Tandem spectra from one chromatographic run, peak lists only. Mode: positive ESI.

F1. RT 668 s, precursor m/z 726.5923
{"msms": [[141.1282,52],[151.1054,67],[175.1353,90],[193.1938,61],[261.1773,52],[262.2533,329],[263.2533,157],[279.1544,49],[281.2712,58],[298.2013,67],[299.1534,62],[407.2973,52],[414.2684,54],[417.2217,68],[437.2811,56],[467.3994,51],[469.2857,147],[470.3019,56],[528.5121,51],[533.3885,62],[546.5548,52],[659.4863,75],[722.6669,48],[723.4734,88],[723.5709,700],[724.4780,58],[724.5817,459],[726.5879,1000]]}

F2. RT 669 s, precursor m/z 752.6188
{"msms": [[227.1982,1000],[228.2042,213],[283.2653,65],[311.2896,147],[312.2957,76],[315.2967,42],[748.5685,96],[749.5446,52],[749.5751,61],[750.5735,51],[752.6118,561]]}

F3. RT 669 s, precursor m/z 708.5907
{"msms": [[227.1996,1000],[228.2059,97],[311.2993,92],[312.2983,52],[365.1351,679],[366.1374,213],[367.1372,47],[453.2978,60],[639.4766,52],[705.4232,42],[708.5817,668]]}

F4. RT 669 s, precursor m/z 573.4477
{"msms": [[110.1037,76],[121.1004,50],[147.1202,45],[149.0163,60],[151.0724,45],[158.1114,48],[179.1111,56],[184.8857,61],[185.1335,50],[191.1517,57],[202.1321,55],[253.2217,53],[261.1449,1000],[262.1476,176],[262.1908,62],[289.1782,216],[291.1552,56],[311.2996,51],[337.1032,348],[365.1357,132],[385.1996,47],[393.3475,115],[411.3219,64],[411.3611,576],[412.3622,196],[503.3614,47],[571.4692,62],[573.4485,201]]}

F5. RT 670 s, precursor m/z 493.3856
{"msms": [[145.0849,64],[161.1275,58],[163.1080,67],[191.1408,42],[269.1330,364],[270.1349,48],[319.1061,50],[339.0976,51],[357.1473,53],[381.2570,1000],[382.2620,287],[434.2025,59],[491.2793,64],[491.3152,42],[493.3866,1000]]}

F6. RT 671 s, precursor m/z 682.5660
{"msms": [[151.1081,34],[233.1508,33],[243.1344,43],[337.1047,336],[338.1100,75],[365.1342,747],[366.1396,253],[367.1400,66],[397.2682,44],[401.2278,147],[402.2356,34],[527.3987,101],[528.4124,47],[679.5466,565],[680.5483,381],[682.5659,1000]]}

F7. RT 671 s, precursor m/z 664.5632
{"msms": [[109.1003,48],[113.1330,62],[116.1097,47],[158.9599,44],[204.1817,46],[227.1986,1000],[228.2020,101],[231.1459,48],[245.1476,50],[263.1618,41],[311.2936,115],[312.2963,133],[325.1572,70],[325.2013,56],[365.1306,141],[377.2469,43],[458.9508,40],[594.4500,54],[597.4590,52],[660.4689,44],[661.4609,73],[661.5280,150]]}

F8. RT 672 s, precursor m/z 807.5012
{"msms": [[283.2606,42],[337.1031,352],[338.1062,71],[493.3838,1000],[494.3907,283],[495.3936,45]]}

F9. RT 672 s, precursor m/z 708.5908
{"msms": [[227.2004,1000],[228.2034,176],[271.2261,50],[310.2826,45],[311.2938,76],[312.2974,76],[365.1335,667],[366.1361,155]]}

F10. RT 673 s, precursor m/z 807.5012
{"msms": [[337.1033,324],[338.1066,63],[381.2595,41],[493.3848,1000],[494.3890,283],[495.3904,49]]}

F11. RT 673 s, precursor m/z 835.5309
{"msms": [[309.2798,60],[365.1342,818],[366.1364,131],[493.3854,1000],[494.3876,301],[495.3923,63]]}

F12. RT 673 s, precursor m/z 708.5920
{"msms": [[227.1995,1000],[228.2012,95],[311.2917,62],[365.1363,448],[366.1373,110],[708.5824,544]]}

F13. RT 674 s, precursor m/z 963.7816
{"msms": [[157.1210,43],[493.3849,1000],[494.3898,224],[495.3940,42],[931.6455,159],[932.1507,102],[961.6498,41],[961.7221,50]]}

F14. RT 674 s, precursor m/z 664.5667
{"msms": [[227.2003,1000],[228.2041,125],[311.2952,51],[325.1983,47],[365.1371,41],[383.2146,45],[661.4802,45],[664.5584,414]]}

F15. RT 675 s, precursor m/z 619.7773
{"msms": [[85.1026,74],[115.0781,162],[117.0960,146],[125.0942,96],[157.1228,263],[175.1312,191],[226.9518,77],[227.1996,1000],[228.2007,82],[233.1740,160],[271.2210,74],[291.2141,79],[307.1870,209],[350.7169,77],[367.2668,92],[389.2293,83],[395.3643,76],[396.3666,98],[414.3730,81],[425.3117,105],[447.2951,176],[503.3255,79],[505.3275,91],[563.3726,104],[564.3791,102],[616.4612,130],[617.4742,439],[617.5715,88]]}

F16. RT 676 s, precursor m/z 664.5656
{"msms": [[227.1991,1000],[228.2029,203],[311.2881,43],[312.2985,42],[365.1354,64],[664.5566,388]]}

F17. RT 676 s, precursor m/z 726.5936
{"msms": [[90.9803,35],[99.0778,38],[135.1133,50],[151.1130,38],[179.1407,40],[193.1237,54],[205.1538,36],[262.2497,240],[263.2067,36],[263.2522,55],[273.1900,36],[280.2618,54],[283.2672,65],[284.2643,36],[303.1954,38],[319.2614,42],[377.2263,38],[411.3543,35],[417.2321,38],[443.3633,43],[447.3174,36],[546.5258,129],[708.5750,81],[708.6501,36],[722.5581,39],[723.5738,353],[724.5743,224],[726.5937,1000]]}

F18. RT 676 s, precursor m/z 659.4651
{"msms": [[309.2779,1000],[309.3488,55],[310.2832,280],[311.2924,227],[312.2931,71],[345.2036,51],[347.2180,56],[377.2236,46],[403.2451,94],[599.4489,43],[656.5071,83],[657.4899,88],[657.5267,130],[659.4653,921]]}

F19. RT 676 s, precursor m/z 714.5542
{"msms": [[81.0702,39],[176.1512,37],[189.1318,39],[225.1458,42],[227.2023,118],[228.1978,49],[239.1499,69],[263.2106,42],[283.2713,53],[285.1077,40],[307.2622,200],[317.2098,48],[323.2552,237],[324.2588,92],[325.2941,36],[401.2357,50],[403.2468,74],[421.3546,49],[427.2499,41],[428.2486,37],[429.2580,155],[431.2771,41],[443.3427,71],[710.5735,38],[711.5037,73],[711.5736,54],[712.5486,44],[714.5567,1000]]}

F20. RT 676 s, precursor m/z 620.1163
{"msms": [[167.1045,48],[175.1331,64],[189.1639,58],[193.1362,49],[195.0665,54],[197.1136,59],[205.2072,51],[217.1775,50],[227.1993,1000],[228.2054,105],[229.2025,63],[233.1776,114],[247.2342,51],[283.2657,69],[284.2797,51],[305.1714,59],[307.1894,139],[311.3045,90],[312.2908,72],[337.1059,60],[354.9248,51],[363.2568,59],[429.2843,62],[447.2930,59],[458.7922,53],[545.3599,57],[563.3759,60],[617.4649,234]]}

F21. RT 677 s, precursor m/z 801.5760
{"msms": [[117.0896,613],[157.1215,617],[159.1381,191],[175.1286,1000],[206.1385,252],[215.1414,322],[233.1766,506],[244.1654,291],[253.1965,203],[291.2084,196],[302.2108,285],[305.8670,215],[337.1050,379],[349.2567,184],[407.3056,197],[409.7769,256],[463.3133,209],[489.3312,184],[505.3314,356],[554.3821,189],[554.8680,246],[563.3718,271],[583.3978,203],[679.4600,291],[737.4987,197],[797.6521,191],[798.6447,417],[799.5750,564]]}

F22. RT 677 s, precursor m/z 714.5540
{"msms": [[111.0386,47],[151.1003,72],[161.1306,67],[162.0977,49],[199.1469,57],[227.2002,124],[229.2083,47],[273.1659,51],[295.1186,49],[307.2633,49],[309.2776,76],[323.2640,205],[324.2643,50],[325.2648,50],[367.3536,54],[401.2427,55],[401.2822,52],[403.2067,60],[403.2625,69],[429.2694,83],[443.3459,63],[445.2972,56],[453.2660,53],[459.3429,70],[531.4065,54],[711.5681,108],[712.5306,119],[714.5571,1000]]}

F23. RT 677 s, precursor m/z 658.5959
{"msms": [[233.0716,49],[309.2757,1000],[310.2787,250],[311.2915,189],[319.1879,48],[320.1898,40],[345.2015,42],[347.2256,44],[403.2467,73],[655.5119,74]]}

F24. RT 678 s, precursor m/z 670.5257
{"msms": [[93.0713,52],[150.0671,50],[151.1103,82],[177.1416,56],[229.0840,50],[283.2566,75],[307.2626,197],[311.2947,80],[316.2821,56],[323.2579,373],[325.1935,182],[365.1296,191],[366.1385,57],[369.2005,56],[383.2143,149],[385.2038,58],[385.2354,105],[387.2484,451],[388.2515,172],[466.2969,50],[527.4104,71],[540.4109,51],[599.4680,139],[600.4641,66],[667.4970,307],[667.5728,89],[668.4926,177],[670.5234,1000]]}

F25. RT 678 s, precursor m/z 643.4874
{"msms": [[81.1034,121],[101.0589,112],[121.1004,98],[123.0752,106],[158.9650,95],[229.0786,120],[233.0749,172],[309.2776,128],[317.1718,103],[327.2249,104],[329.2471,138],[333.2134,151],[337.1010,151],[344.2377,142],[357.2012,125],[359.1936,139],[361.2201,95],[363.2712,147],[384.2128,116],[387.2456,1000],[387.3587,113],[388.2478,161],[410.7766,105],[443.3365,146],[465.3984,100],[640.5250,240],[641.4945,281],[643.4843,679]]}

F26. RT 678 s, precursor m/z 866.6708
{"msms": [[109.1017,85],[193.1872,115],[207.1673,83],[209.1274,82],[214.1720,106],[245.1521,111],[245.2331,90],[269.1794,108],[269.2083,107],[271.1535,86],[273.1490,115],[283.2598,101],[297.2729,182],[298.2816,157],[338.1166,79],[349.1955,81],[513.3429,125],[539.4069,122],[581.4138,260],[641.4732,140],[810.6205,100],[862.5793,83],[862.6448,156],[863.6170,193],[863.7155,258],[864.5897,120],[864.6807,221],[866.6730,1000]]}

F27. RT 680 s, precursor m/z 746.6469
{"msms": [[117.0913,48],[175.1347,42],[233.1754,73],[309.2777,1000],[310.2814,286],[311.2927,134],[313.1968,47],[380.2430,72],[389.2457,104],[409.2629,104],[438.2837,83],[438.7820,61],[447.2856,57],[467.3126,42],[496.3227,68],[496.8251,96],[525.3453,124],[554.3680,48],[563.3779,77],[583.3834,52],[679.4694,65],[737.5048,101],[744.5445,49],[744.8431,452],[746.6519,112]]}

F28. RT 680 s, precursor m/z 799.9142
{"msms": [[116.0767,352],[117.0925,745],[157.1182,365],[158.1254,346],[175.1306,865],[186.1256,577],[215.1465,355],[215.1691,460],[233.1725,830],[244.1664,422],[337.1117,306],[365.1359,364],[369.2554,341],[389.2729,357],[409.7704,355],[447.2984,348],[465.3326,350],[505.3369,309],[583.3966,422],[621.4199,540],[661.4479,309],[679.4491,399],[745.1703,304],[795.5461,625],[796.5774,353],[796.6301,919],[797.5871,745],[797.6469,1000]]}

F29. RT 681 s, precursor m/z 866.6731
{"msms": [[161.1316,69],[177.1201,65],[189.1590,55],[197.2265,89],[200.1572,51],[207.1363,54],[214.1730,61],[222.1691,65],[226.9534,72],[235.1190,54],[260.2052,51],[280.1710,75],[283.2605,99],[284.2633,135],[301.2256,72],[325.1379,60],[365.1356,61],[366.1382,55],[393.3987,61],[426.3734,58],[430.3744,63],[672.7837,57],[710.5385,53],[847.5790,90],[862.5980,165],[863.6733,225],[864.6666,197],[866.6683,1000]]}

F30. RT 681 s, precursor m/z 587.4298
{"msms": [[109.1048,158],[125.0567,79],[136.0828,69],[137.1354,69],[145.1016,115],[151.1134,95],[159.1027,75],[233.2361,104],[237.1808,96],[239.1367,115],[243.1422,70],[267.1558,91],[282.2264,70],[283.2600,1000],[284.2655,65],[302.1765,119],[303.1908,288],[305.1621,68],[307.2687,125],[330.2102,88],[333.2022,343],[345.2195,70],[366.3593,81],[524.4054,198],[584.4919,75],[585.3713,100],[585.4465,126],[587.4257,765]]}

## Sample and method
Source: Homo sapiens
MS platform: maXis
Study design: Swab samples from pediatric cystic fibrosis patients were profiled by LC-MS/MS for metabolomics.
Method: maXis LC-MS/MS
Clinical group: pediatric cystic fibrosis
Study: Pediatric CF samples
